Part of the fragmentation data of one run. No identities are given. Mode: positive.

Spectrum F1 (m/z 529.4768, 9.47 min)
527.4443 999
193.0811 852
398.3581 697
261.1519 513
352.3512 513
301.1367 449
305.1991 449
319.1844 449
459.4013 449
527.4811 449
346.2442 440
393.1585 440
149.1358 431
205.1538 421
217.7688 421
361.2309 421
443.3417 421
524.6447 421

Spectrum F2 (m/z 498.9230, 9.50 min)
226.9494 999
158.9645 280
497.3447 257
496.3396 230
496.5666 230
496.5331 213
127.1448 189
497.3869 186
165.1743 172
432.3550 172
496.8409 172
496.9682 169
309.1653 165
450.1777 162
279.1319 159
373.2579 155
435.4325 155
495.5671 155

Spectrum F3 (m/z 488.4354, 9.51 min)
445.2675 999
455.2769 632
449.1904 609
486.5064 609
155.1083 597
377.2758 574
389.3275 574
251.1120 563
485.3875 563
486.3977 563
486.5583 563
123.0798 551
444.3608 551
247.0442 540
327.8262 540
137.0577 528
239.1959 528
433.2953 528

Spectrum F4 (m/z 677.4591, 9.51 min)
674.4611 999
675.3308 886
675.4714 858
290.1424 848
407.2921 801
294.1226 716
340.3495 707
309.1655 688
239.0931 659
255.0782 659
482.5346 575
323.1724 565
282.1028 556
353.1536 556
607.3763 556
617.4832 556
313.0518 509
505.2891 500

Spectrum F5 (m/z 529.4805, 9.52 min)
527.4024 999
398.3564 984
467.4137 867
483.4051 867
243.0530 793
265.1361 764
268.2956 764
373.2390 749
123.0423 720
291.1569 720
317.0120 720
429.3806 720
259.0590 690
473.3966 690
163.0733 676
358.2123 676
379.2384 676
259.9151 661

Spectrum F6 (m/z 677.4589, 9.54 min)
675.4777 999
674.4643 799
340.3582 708
675.4422 605
297.0947 490
335.2211 484
341.3505 466
176.1402 351
657.5663 339
295.1336 333
184.1675 327
251.1939 327
137.1019 315
333.2865 315
557.8505 315
212.1136 303
238.0796 303
277.2628 303

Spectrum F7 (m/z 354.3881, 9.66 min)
284.2927 999
102.0912 227
93.0653 214
107.0839 214
169.0489 209
106.0751 201
137.0970 196
111.1148 192
121.0696 192
146.0959 192
149.1301 188
311.3525 188
296.3349 183
309.2733 183
285.2937 175
295.1571 170
310.3453 170
338.3376 170

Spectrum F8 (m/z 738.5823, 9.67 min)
466.5325 999
558.4911 778
243.2022 560
376.3283 543
522.4628 439
467.5424 339
280.2588 330
735.4921 322
244.2175 305
394.3315 305
560.4854 305
260.2364 301
736.4399 301
523.4793 297
540.4659 263
559.4913 263
261.2392 251
336.2978 242

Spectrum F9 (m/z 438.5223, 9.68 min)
214.2460 999
205.1081 934
108.0543 885
172.1113 868
436.3163 868
98.9188 819
210.0980 819
107.0862 802
109.0248 786
293.1400 770
125.0957 753
109.0996 737
141.0546 737
267.2271 737
365.3214 737
371.1814 737
436.3695 737
137.1299 721

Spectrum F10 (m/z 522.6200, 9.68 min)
270.3130 999
466.5401 988
465.5089 799
464.5146 777
473.3660 611
287.3046 599
308.1512 599
123.1137 577
105.0751 555
184.8948 555
293.1400 555
520.2969 533
135.1188 522
220.1026 522
243.1645 522
362.2729 522
111.0437 511
317.1428 511

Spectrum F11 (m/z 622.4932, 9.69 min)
620.4100 999
216.9230 795
363.1638 683
620.4890 622
619.7598 612
497.4150 602
195.1052 591
473.3920 540
226.9499 530
485.3277 520
576.3971 520
546.2156 510
206.1555 479
419.3311 479
433.3860 479
590.3864 479
602.4459 479
117.1103 469

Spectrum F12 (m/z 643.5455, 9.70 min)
518.4941 999
500.4824 859
262.2488 653
641.9397 576
519.4967 554
520.4990 518
641.5010 419
501.4793 382
641.3618 369
585.4500 310
280.2642 292
581.4980 279
267.0972 266
511.4126 266
97.1002 257
588.9563 248
165.1207 243
209.0752 243

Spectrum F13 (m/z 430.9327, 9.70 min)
158.9628 999
415.2777 584
161.1272 350
169.0829 318
428.3214 292
429.2281 292
107.0471 285
226.9450 285
332.1613 285
355.1787 285
429.3138 285
345.2709 279
261.1069 272
277.1736 272
143.0307 266
369.0709 266
225.1527 246
90.9767 240

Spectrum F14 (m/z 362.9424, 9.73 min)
361.2617 999
361.2348 558
226.9471 513
158.9625 477
361.1302 428
123.0401 388
361.1560 370
203.0668 277
257.0831 236
360.3931 219
139.1089 214
345.1934 214
156.1089 210
305.2063 210
163.0759 205
308.2180 201
279.1455 196
181.0880 187

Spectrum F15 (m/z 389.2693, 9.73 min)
387.2327 999
267.1234 777
183.0673 735
247.1350 735
209.0695 693
184.8865 680
283.1570 666
316.1692 666
237.0912 652
181.1174 638
291.1536 638
249.0976 625
281.0542 625
331.1948 610
136.1111 596
150.0927 583
235.1285 583
281.0775 583

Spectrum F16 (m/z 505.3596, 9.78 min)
503.3170 999
503.3961 845
394.2275 671
503.5312 623
503.4385 617
393.2254 557
395.3716 483
281.1061 442
502.4314 442
503.2780 422
391.2664 362
502.3803 342
135.1190 328
161.1145 328
249.1791 328
416.3612 328
279.2018 322
306.1351 322

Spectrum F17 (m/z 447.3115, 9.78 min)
445.3340 999
445.3655 853
444.3018 436
431.2218 367
358.2950 322
235.1314 310
445.2833 310
381.1515 303
107.9678 291
291.1602 291
305.1678 291
312.2914 291
260.1364 284
275.1294 284
106.9544 278
289.1700 278
336.2911 278
363.2314 278

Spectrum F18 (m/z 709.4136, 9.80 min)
466.5301 999
467.5290 732
297.0890 414
671.3973 372
709.4058 355
707.4702 330
707.4235 272
345.1522 242
480.5104 234
130.1608 217
279.0836 217
285.1158 213
405.2392 213
339.1329 209
490.9166 209
251.0928 205
377.9638 192
421.2447 188

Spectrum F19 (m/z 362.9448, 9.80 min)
361.2619 999
361.2300 523
249.1828 299
253.1027 295
361.1655 271
345.1985 228
102.9317 220
221.0322 220
261.1516 216
251.1275 205
219.1299 201
233.0817 201
245.0832 201
151.0865 197
122.9826 189
127.1111 189
209.0951 189
257.1561 185

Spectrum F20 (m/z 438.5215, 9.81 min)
163.1511 999
123.0444 951
112.0169 935
309.1337 872
257.2551 761
243.0930 745
284.7798 745
176.0847 729
225.1036 729
301.1843 729
95.0846 713
193.1612 713
137.1322 697
143.1043 697
201.0718 697
253.0964 697
265.0710 682
351.2618 682

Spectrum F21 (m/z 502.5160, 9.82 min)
500.4444 999
193.0838 663
273.7211 590
499.2554 527
485.3955 518
353.7092 509
445.2560 481
179.0684 472
138.0613 463
161.0562 454
247.1814 454
499.3132 445
335.1601 436
123.0417 418
459.2386 418
499.7892 418
500.2387 409
154.0538 400

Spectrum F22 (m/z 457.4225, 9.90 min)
184.8893 999
387.2018 787
455.7606 741
397.2613 726
121.0631 711
140.1035 711
252.9855 711
101.0782 696
123.1084 696
175.0113 696
455.3500 681
123.0764 666
455.3953 666
270.8835 651
357.1954 651
155.1031 635
159.1096 635
193.0837 635

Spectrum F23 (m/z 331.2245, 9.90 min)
261.1097 999
329.1966 860
329.1496 809
171.0683 620
134.1004 594
263.0789 582
220.9995 556
273.1337 556
301.1717 556
157.0750 506
205.0795 506
172.1086 480
113.0599 468
237.0916 443
181.0823 430
263.1221 379
243.1488 367
273.1617 354

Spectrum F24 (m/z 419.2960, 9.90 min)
417.2940 999
417.2573 919
293.1364 726
417.3741 659
417.3282 493
401.2900 466
151.0743 406
124.0709 400
279.1533 366
237.2111 353
281.3441 353
139.0782 340
265.1390 333
287.1459 333
299.1744 326
181.0862 320
377.1825 320
232.1072 313

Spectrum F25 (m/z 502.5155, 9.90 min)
177.0844 999
500.3902 959
500.5146 864
445.4055 756
217.1199 675
469.7784 675
127.0774 662
211.0943 662
455.3528 662
102.0611 635
331.1640 621
415.3873 621
437.2395 621
181.1225 608
403.3261 608
135.0771 594
303.2339 594
405.2230 594

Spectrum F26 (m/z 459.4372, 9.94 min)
457.3991 999
457.3371 799
403.3236 590
129.1702 520
203.1031 520
137.0271 500
123.1149 489
235.1370 479
331.1564 469
181.0848 459
443.3407 459
164.9106 449
141.9920 439
151.1084 439
171.0578 439
387.2445 439
213.0535 419
375.2505 419

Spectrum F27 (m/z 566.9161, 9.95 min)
226.9502 999
362.9277 464
565.3572 245
565.4093 232
564.3744 222
227.9533 196
430.9081 190
563.3619 177
565.2633 175
564.3110 170
564.6192 156
404.2576 143
361.1179 138
563.6515 138
148.1140 130
218.8004 130
215.1270 128
243.9655 125

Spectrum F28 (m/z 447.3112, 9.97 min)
445.3631 999
149.0218 858
445.2735 815
445.3201 792
237.0798 782
205.2510 619
265.1461 586
366.2508 586
387.3006 576
445.2463 565
106.9525 554
319.1776 532
177.0795 521
277.1818 510
289.0891 510
385.2680 510
343.2549 500
167.0292 488

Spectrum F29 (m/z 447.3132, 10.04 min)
445.3589 999
445.3272 885
445.2809 796
149.0207 772
445.2649 449
349.1898 353
219.1308 341
445.2914 317
106.0650 293
187.0745 293
319.1524 293
132.9896 287
277.1436 287
319.2128 287
158.9624 281
184.0812 281
193.1586 281
303.0748 275

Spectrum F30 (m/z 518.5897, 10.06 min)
516.4281 999
515.3696 913
293.1325 809
516.4431 723
516.5482 666
515.4402 628
516.2687 619
218.1648 599
453.1461 561
224.2123 552
271.3123 533
420.3905 523
458.4092 514
377.2901 495
459.4199 495
406.2246 485
463.2518 485
372.7265 466

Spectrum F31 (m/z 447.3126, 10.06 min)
445.2657 999
445.2821 799
445.2332 683
445.3435 599
165.0874 483
262.1137 458
391.2339 458
123.0772 441
335.2253 441
153.0498 425
323.1070 416
169.0591 391
291.2239 391
311.1042 391
324.8875 391
350.2546 391
401.2774 391
167.0388 383

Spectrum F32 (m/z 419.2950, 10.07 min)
158.9612 999
291.1628 934
417.2722 706
417.2197 695
251.1207 565
342.2880 565
401.2415 554
401.1499 543
249.1941 521
307.1834 521
207.0506 478
321.3491 478
417.4289 478
263.1523 467
277.1594 467
305.1725 467
332.3017 467
354.2779 467

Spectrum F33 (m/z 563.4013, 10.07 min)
226.9493 999
158.9640 314
251.1333 298
561.4805 290
561.4108 242
521.5785 209
263.1588 206
561.3677 200
560.4637 195
520.5770 184
548.5745 181
560.4225 173
137.0899 170
132.9984 159
279.0979 159
282.3145 156
473.3953 156
337.1521 153

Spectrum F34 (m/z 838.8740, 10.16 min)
494.5596 999
430.9134 616
495.5687 480
362.9277 343
175.1292 257
226.9492 249
496.5641 241
294.9362 217
835.6109 166
361.2685 163
153.0766 153
151.0958 147
498.8971 142
779.3358 137
222.9381 134
409.2583 134
240.1715 131
319.1545 131

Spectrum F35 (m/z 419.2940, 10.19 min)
417.2497 999
293.1285 814
417.2945 579
207.1074 546
330.3193 479
380.3069 470
398.7209 470
295.1515 420
203.1394 411
304.1171 403
359.2470 378
375.2160 378
416.3104 378
175.0396 361
189.1264 353
217.0340 353
361.2355 353
221.1052 344

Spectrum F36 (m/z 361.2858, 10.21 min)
359.2094 999
158.9662 565
193.0778 434
178.9766 426
295.1841 387
206.9875 372
104.9720 364
305.9149 364
242.8847 356
302.1772 356
193.0391 349
301.1746 349
102.9476 341
151.0862 341
359.2425 341
113.0533 333
226.9523 333
304.1803 318

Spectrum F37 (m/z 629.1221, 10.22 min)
627.5148 999
375.2592 370
362.9181 357
361.2689 325
626.5953 309
627.4179 309
313.1248 292
626.5202 248
431.3860 223
239.0595 215
122.9315 211
243.1515 211
259.0710 211
387.2740 211
158.9557 203
496.8117 203
569.3501 199
627.3295 195

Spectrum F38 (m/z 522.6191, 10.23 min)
520.5880 999
519.3387 538
519.3675 439
506.5041 428
270.3195 389
480.5139 333
481.5083 333
410.2761 317
458.2679 311
519.3068 300
373.2394 294
213.1502 272
235.1348 272
287.1230 272
125.1288 266
238.2244 266
111.1131 261
177.0848 261

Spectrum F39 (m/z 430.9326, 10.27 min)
158.9599 999
429.3389 642
429.2407 459
429.2734 302
295.1314 270
305.0925 270
249.1581 248
347.1980 248
373.2749 248
333.2734 243
364.2814 243
168.0498 238
173.8975 238
311.2966 238
122.0688 232
389.2823 227
114.0977 221
205.0805 221

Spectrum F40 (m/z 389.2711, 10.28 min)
387.2435 999
261.1368 569
153.1272 495
387.2097 471
314.1703 447
202.0137 414
364.8971 414
143.9491 406
179.9921 406
185.8848 366
246.1574 366
123.0339 357
132.9901 357
373.2595 357
275.1209 349
289.1746 341
297.1763 341
123.1156 333

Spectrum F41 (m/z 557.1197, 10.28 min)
226.9507 999
555.4230 833
554.8670 632
554.3684 582
555.4786 510
313.1786 496
168.1505 474
555.3981 453
403.2682 438
555.5847 431
211.0867 424
285.0399 388
315.1659 381
347.2796 381
518.3289 374
555.3829 374
489.3348 359
143.1074 352

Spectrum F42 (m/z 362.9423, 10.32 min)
158.9625 999
361.2676 555
361.2275 376
361.1720 357
159.9677 249
225.1167 238
322.9503 204
360.2075 201
118.0296 167
301.1856 161
255.1270 156
235.1282 144
347.2335 144
360.3699 144
317.2119 141
223.1025 136
226.9471 136
289.8133 136

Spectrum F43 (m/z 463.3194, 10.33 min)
461.3531 999
461.2999 815
461.3146 796
375.3102 689
327.1581 582
447.2474 572
223.0817 562
460.3636 553
103.9560 534
158.9641 524
403.2743 524
229.0036 514
401.2504 504
192.0784 495
242.2808 485
399.2037 485
403.2343 485
460.7971 485

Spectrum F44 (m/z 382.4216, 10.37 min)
158.1537 999
159.1603 113
140.1409 102
172.1700 77
158.1896 54
364.3953 49
195.0658 42
240.2690 42

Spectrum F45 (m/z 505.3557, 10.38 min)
503.2904 999
503.3633 950
502.4938 702
485.3723 654
503.4032 606
165.0845 579
256.2571 579
502.4385 496
350.7076 454
502.4547 420
228.2346 413
503.5384 399
347.2571 393
415.3935 393
391.2913 379
175.1595 372
334.3022 351
268.3290 344

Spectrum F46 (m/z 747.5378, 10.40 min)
494.5603 999
744.5301 894
709.3826 574
495.5674 547
745.5488 483
710.3734 444
251.0878 328
226.9478 250
745.8370 204
687.4825 198
745.6004 198
744.6376 196
711.3777 161
744.4393 142
688.5214 138
323.1901 136
122.0972 126
745.9929 122

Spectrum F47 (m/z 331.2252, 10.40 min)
329.1893 999
120.0841 725
273.1678 643
160.1181 616
193.0839 616
284.3201 588
189.0479 561
230.1527 534
291.0651 534
152.1503 520
232.1924 520
273.1422 520
277.1403 520
121.0983 493
163.1114 465
177.0898 424
189.8780 397
160.9099 369

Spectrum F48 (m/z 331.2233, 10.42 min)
215.1386 999
329.1816 905
132.0864 886
275.1117 886
108.0893 849
109.0910 810
184.1131 810
214.1151 810
127.0727 792
273.1588 792
255.1551 754
140.1810 735
206.1123 735
273.1410 697
231.1950 678
240.2603 678
316.1965 641
203.1143 622

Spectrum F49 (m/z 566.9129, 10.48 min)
226.9492 999
158.9621 455
565.3674 223
564.4454 182
563.3719 159
564.3820 140
564.3288 138
565.3484 121
548.5631 114
520.5559 102
151.1454 99
564.6104 90
123.0423 88
284.2859 85
385.2388 83
155.1727 79
251.0836 79
299.8920 77

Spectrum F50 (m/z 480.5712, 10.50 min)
436.4776 999
478.2956 954
391.3133 899
254.2753 888
240.2690 821
349.1963 699
256.2886 688
410.2508 633
198.2229 599
257.2805 599
296.3314 599
228.2289 588
193.0837 577
143.0757 566
323.2256 566
209.0807 544
343.2147 544
137.0948 533

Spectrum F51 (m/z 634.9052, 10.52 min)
226.9498 999
362.9244 533
430.9077 260
632.5350 247
632.4888 202
631.5120 195
294.9366 178
196.1434 158
158.9623 152
117.0929 150
227.9564 139
225.0733 137
432.4290 130
215.1447 128
466.3548 126
403.0062 121
278.1813 119
327.1808 117

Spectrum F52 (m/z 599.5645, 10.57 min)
597.4966 999
542.5091 704
226.9477 643
597.3810 523
243.9376 456
597.4528 429
596.4131 422
558.5558 409
258.1302 369
387.2563 362
558.5764 362
597.3239 349
355.2266 328
305.1915 322
125.0281 308
239.0753 308
291.1461 308
107.9528 302

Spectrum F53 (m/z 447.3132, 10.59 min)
445.3712 999
445.2798 756
445.3263 628
389.2243 486
363.8589 453
178.9837 419
193.0778 371
377.2723 344
399.2452 338
411.3774 338
203.1038 331
376.2601 324
390.2047 324
403.2249 324
129.0757 317
205.0828 317
338.6646 317
387.1206 317

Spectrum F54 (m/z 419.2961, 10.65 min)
417.2738 999
417.3241 865
417.2821 820
261.1897 775
235.1141 760
251.1305 745
121.0629 730
237.0666 716
411.1011 701
151.0691 656
321.1564 656
375.2669 656
231.0951 641
293.1335 641
321.1279 641
417.3544 641
208.1115 626
331.1996 626

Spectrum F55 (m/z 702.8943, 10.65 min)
226.9492 999
158.9640 300
494.5612 241
362.9218 221
294.9337 193
495.5659 162
700.5590 146
430.9184 137
700.5966 132
699.5453 121
498.9078 118
699.5630 116
682.5150 107
214.1587 103
430.9562 103
641.5314 103
473.4039 100
419.3178 96

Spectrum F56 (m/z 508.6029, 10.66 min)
506.5670 999
506.3387 398
258.2750 387
492.5492 338
254.2811 323
107.0895 259
286.3074 259
282.3097 233
506.2588 233
371.1776 199
436.2495 199
489.2949 199
123.0509 195
263.1108 192
281.3073 192
363.1938 192
191.1773 188
97.0608 184

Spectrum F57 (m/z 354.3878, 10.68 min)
298.3118 999
218.1712 983
336.3661 870
100.0743 789
107.0841 757
151.1527 757
181.0878 757
265.1521 757
352.1353 741
285.3008 725
338.3710 725
163.0376 709
194.1917 709
224.2456 709
202.1628 661
217.0350 661
221.0382 661
96.0849 644

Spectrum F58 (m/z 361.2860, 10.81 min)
158.9648 999
193.0757 715
303.2032 602
122.0970 556
359.1698 556
268.3055 533
271.1493 533
292.1699 533
150.1024 500
320.1809 500
148.0732 488
123.0357 477
359.2530 477
259.1648 465
119.0787 454
275.1229 454
359.2098 454
123.0600 443

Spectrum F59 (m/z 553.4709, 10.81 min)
181.0475 999
551.3562 790
282.3154 391
109.0615 341
464.5198 317
254.2839 270
216.9192 243
153.0523 233
551.5867 230
226.9492 209
497.4240 199
551.6271 192
245.1147 189
259.1391 186
358.1483 186
550.6149 186
74.0596 175
123.1218 172

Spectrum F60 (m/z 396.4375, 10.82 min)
172.1678 999
173.1702 131
158.1575 125
221.1891 49
394.2697 48
97.0990 47
186.1925 45
394.2198 42
159.1610 40

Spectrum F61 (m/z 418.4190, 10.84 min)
233.1152 999
291.2267 751
401.2959 586
243.1335 568
295.0276 513
329.2004 495
125.0595 486
163.1622 458
279.1917 458
107.0841 449
347.2633 449
265.1068 431
357.2468 431
149.0167 421
277.1900 421
324.1748 421
334.1847 412
403.1786 412

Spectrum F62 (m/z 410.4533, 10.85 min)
158.1527 999
159.1548 595
109.1006 587
371.1704 587
408.4189 523
182.2009 444
107.0881 428
125.1306 420
233.1089 396
309.1300 396
186.2016 389
319.9134 380
138.0941 365
242.2496 365
265.1422 365
408.2818 349
193.0864 333
214.2144 333

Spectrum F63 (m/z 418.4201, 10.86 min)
402.3114 999
235.1265 957
97.0667 886
171.0605 788
195.1385 774
314.2039 746
139.1204 732
259.1611 718
230.0558 662
360.2757 662
123.1150 647
289.1325 647
182.1847 633
239.1124 633
257.8746 633
331.3004 605
195.1023 591
213.7690 591

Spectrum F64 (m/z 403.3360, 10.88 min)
401.3046 999
401.2748 681
267.1162 599
152.0936 536
345.1926 536
305.2017 500
147.1153 454
165.0897 454
155.0113 445
235.1158 436
218.1386 427
315.1712 418
221.1533 409
401.4034 409
91.0525 400
359.1162 400
335.1710 391
177.1346 381

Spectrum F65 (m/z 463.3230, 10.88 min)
461.3566 999
461.3273 542
337.1649 292
399.3545 261
461.2701 261
274.1691 219
404.3058 219
97.0255 215
249.1865 211
290.3419 211
156.0737 204
417.3521 204
235.1206 196
293.2420 192
377.2725 192
427.2749 192
189.0777 188
378.3003 188

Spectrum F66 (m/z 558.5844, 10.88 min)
555.4620 999
226.9508 975
445.3212 905
471.4102 834
556.4591 787
291.1530 717
556.4661 681
347.1949 658
555.4032 658
394.2755 646
275.1884 635
525.8480 611
165.0897 599
245.1453 599
369.1849 599
399.0085 599
355.1480 588
264.8472 564

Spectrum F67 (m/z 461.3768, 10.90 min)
459.3413 999
459.4211 965
165.0512 672
459.3320 672
443.3457 629
291.1104 620
445.3529 543
223.0952 517
144.1369 500
376.2702 482
154.1203 474
158.9813 465
398.7656 465
179.0442 456
263.1524 456
377.2515 456
373.3455 448
401.1938 439

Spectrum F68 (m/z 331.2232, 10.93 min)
265.9171 999
119.0827 914
157.0998 846
260.1133 846
215.1474 796
121.0849 779
246.1278 762
250.0811 762
125.0504 745
109.0973 694
243.1361 677
320.1587 677
233.0996 643
260.1358 643
110.1037 626
263.1202 626
165.0461 609
148.9144 592

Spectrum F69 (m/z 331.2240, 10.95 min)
109.0291 999
195.1083 866
123.1241 832
93.8737 749
147.1108 749
119.0830 716
233.1033 699
273.1589 699
217.1174 616
283.2273 599
329.1815 599
108.0834 583
300.8028 583
244.1964 566
190.9851 549
195.0861 549
254.1745 533
311.7995 516

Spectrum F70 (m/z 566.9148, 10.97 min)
226.9501 999
158.9639 396
563.3781 216
565.3574 118
565.3736 116
227.9537 113
109.1017 109
284.2899 103
283.3192 99
564.3799 96
464.5177 94
175.1142 91
294.9398 88
501.3944 87
282.3102 86
564.6030 84
520.5760 78
497.3839 77

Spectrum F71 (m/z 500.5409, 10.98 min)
226.9512 999
158.9626 949
497.5746 782
457.2766 165
180.9887 160
100.1142 157
183.0726 151
213.0743 146
349.1896 140
445.2673 140
242.2809 135
415.4033 132
232.1408 129
178.9142 127
221.2217 127
221.1122 124
259.1069 124
279.1519 124

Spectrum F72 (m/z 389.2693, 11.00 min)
178.9774 999
251.1191 894
193.0832 828
261.1122 775
266.1017 762
219.1123 670
243.1358 657
233.1114 644
241.8309 644
237.1032 631
303.2200 631
333.1915 618
364.7726 618
299.1433 605
149.0939 552
184.9781 552
290.2021 552
273.1116 539

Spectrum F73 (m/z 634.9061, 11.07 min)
226.9496 999
158.9641 244
294.9379 117
632.4349 89
362.9256 77
227.9506 74
631.4924 69
109.1059 62
494.5928 60
111.1129 58
247.1129 56
503.3586 56
329.1607 55
631.5587 54
633.0992 53
409.2600 52
139.1111 51
495.3102 51

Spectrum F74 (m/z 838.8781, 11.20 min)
430.9134 999
362.9231 836
498.9030 482
702.8591 310
431.9118 249
226.9511 246
183.0610 214
294.9346 207
432.9120 185
277.1363 182
421.3166 166
835.7133 163
456.3880 156
545.4509 153
566.1905 153
273.1837 150
349.2378 150
302.1385 147

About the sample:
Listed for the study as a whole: Acropora, Porites
Acquired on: maXis
This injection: extract: 70% methanol; material: coral or algae tissue disc; method: maXis qTOF positive mode; setting: Starbuck island; transect sample: B
Dataset: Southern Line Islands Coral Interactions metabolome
